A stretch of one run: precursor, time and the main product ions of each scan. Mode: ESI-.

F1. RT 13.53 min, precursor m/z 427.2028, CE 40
strong (>30%): 148.9803 168.9632 182.9794 186.2405 408.6618 427.2021

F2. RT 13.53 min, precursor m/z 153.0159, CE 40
strong (>30%): 133.0096
medium (5-30%): 134.7539 153.0164
weak (<5%): 96.3313 99.5103 115.6101 118.8069 129.9014

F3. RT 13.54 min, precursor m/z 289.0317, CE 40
strong (>30%): 289.0329
medium (5-30%): 172.9469 202.9684

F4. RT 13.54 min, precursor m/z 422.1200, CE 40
strong (>30%): 174.8381 302.3012 422.1206
medium (5-30%): 185.0927 365.8165

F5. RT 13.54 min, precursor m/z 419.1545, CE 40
strong (>30%): 99.9262 115.9210 116.9291
medium (5-30%): 59.0140 101.1401 116.9992 260.0046 290.0263 302.2762 302.3155 401.1463 419.1519

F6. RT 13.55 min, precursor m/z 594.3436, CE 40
strong (>30%): 55.0703 110.8618 252.1440 295.2283 300.6890 302.2662 302.3036 354.3232 465.5114

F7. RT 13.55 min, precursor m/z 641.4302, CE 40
strong (>30%): 119.1541 302.2725 302.3130 316.2354 320.7159 330.7993

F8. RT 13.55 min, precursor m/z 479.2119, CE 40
strong (>30%): 253.7354 293.3212 479.2141
medium (5-30%): 94.9089

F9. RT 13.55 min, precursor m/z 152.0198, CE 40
strong (>30%): 132.0133 133.0095
medium (5-30%): 101.1314 152.0200

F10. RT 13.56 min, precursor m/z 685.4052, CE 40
strong (>30%): 82.2057 111.3698 114.1711 127.4986 149.1228 381.1607 401.7285

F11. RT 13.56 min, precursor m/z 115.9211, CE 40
strong (>30%): 99.9261 115.9210
weak (<5%): 100.9264

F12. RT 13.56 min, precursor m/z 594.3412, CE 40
strong (>30%): 80.9368 129.9103 262.2191 302.2890

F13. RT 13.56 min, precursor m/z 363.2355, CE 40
strong (>30%): 61.0105 257.2292 301.2186 363.2381
medium (5-30%): 59.0140 178.8950 302.2179 302.2893 321.1922

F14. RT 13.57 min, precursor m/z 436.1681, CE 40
strong (>30%): 325.0516
medium (5-30%): 59.0141 67.0840 81.0151 90.9240 91.9317 265.0305 302.2993 409.4702

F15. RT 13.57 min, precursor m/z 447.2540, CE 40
strong (>30%): 144.0327 145.0300 302.2700 447.2544
medium (5-30%): 62.9964 83.9599 208.7695 225.0095 302.3050

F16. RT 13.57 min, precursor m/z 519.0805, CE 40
strong (>30%): 62.0395 99.9262 200.8597 254.1878 302.2759 302.3108 325.7306 445.9460

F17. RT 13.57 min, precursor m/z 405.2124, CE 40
strong (>30%): 72.0795 72.9279 75.2360 104.8113 259.0962

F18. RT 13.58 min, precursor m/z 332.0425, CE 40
strong (>30%): 84.0095 126.0913 142.9256 159.0041 237.9527 255.2818 314.0302 332.0436

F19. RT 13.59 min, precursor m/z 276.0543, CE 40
strong (>30%): 130.0177 131.0140 144.0335 145.0297 232.0476 276.0563
medium (5-30%): 73.0746 142.9253 233.0437 243.8523 258.0442

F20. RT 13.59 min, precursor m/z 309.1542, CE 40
strong (>30%): 309.1535
medium (5-30%): 177.0166 183.0128 199.8522 223.0434 237.2213 291.0261 302.2923

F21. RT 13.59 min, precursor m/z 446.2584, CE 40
strong (>30%): 68.0184 108.8897 291.9835 302.2908 433.2975

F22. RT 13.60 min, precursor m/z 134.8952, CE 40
strong (>30%): 134.8951
medium (5-30%): 99.9261
weak (<5%): 120.9776

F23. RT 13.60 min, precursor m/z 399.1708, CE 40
strong (>30%): 154.9479
medium (5-30%): 172.9585 399.1701
weak (<5%): 381.1587

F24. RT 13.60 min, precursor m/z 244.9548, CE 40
strong (>30%): 142.9254 244.9555
medium (5-30%): 143.9257
weak (<5%): 59.0141

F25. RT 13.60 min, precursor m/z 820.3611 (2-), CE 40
strong (>30%): 290.0898 302.2781 745.5604 746.5645 1350.6195
medium (5-30%): 120.5258 180.8515 215.9534 217.4368 255.2337 282.2549 299.7267 302.3126 343.5132 344.4745 409.5333 570.7304 593.4125 674.8135 1060.5332

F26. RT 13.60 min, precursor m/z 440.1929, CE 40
strong (>30%): 116.9289 126.9306 144.9412 440.1927
medium (5-30%): 182.7979 246.0023

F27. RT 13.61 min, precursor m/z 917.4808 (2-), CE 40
strong (>30%): 290.0889 917.4780
medium (5-30%): 126.0568 127.5234 169.6139 176.4746 334.1682 635.5894 779.5367

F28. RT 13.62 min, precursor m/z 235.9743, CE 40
strong (>30%): 59.0140
medium (5-30%): 191.9845
weak (<5%): 235.9740

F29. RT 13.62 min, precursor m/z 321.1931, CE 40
strong (>30%): 76.9704 303.1825 321.1931
medium (5-30%): 94.9810 150.9894 287.1512 305.1617
weak (<5%): 74.9910 93.0019 134.9945 136.9737 149.0102 152.9688 304.1846

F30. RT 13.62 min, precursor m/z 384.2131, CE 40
strong (>30%): 59.0141
medium (5-30%): 60.0173 79.0774 97.0624 196.0235 302.2989 305.9886

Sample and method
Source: Mus musculus
Acquired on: Thermo Q Exactive HF hybrid Orbitrap
Run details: material: anterior cingulate cortex; genotype: Shank3b knockout; chromatography: Reversed phase; Thermo Hypersil GOLD aQ (100 x 2.1mm,1.9um); sample source: Anterior Cingulate Cortex; treatment: KO
Dataset: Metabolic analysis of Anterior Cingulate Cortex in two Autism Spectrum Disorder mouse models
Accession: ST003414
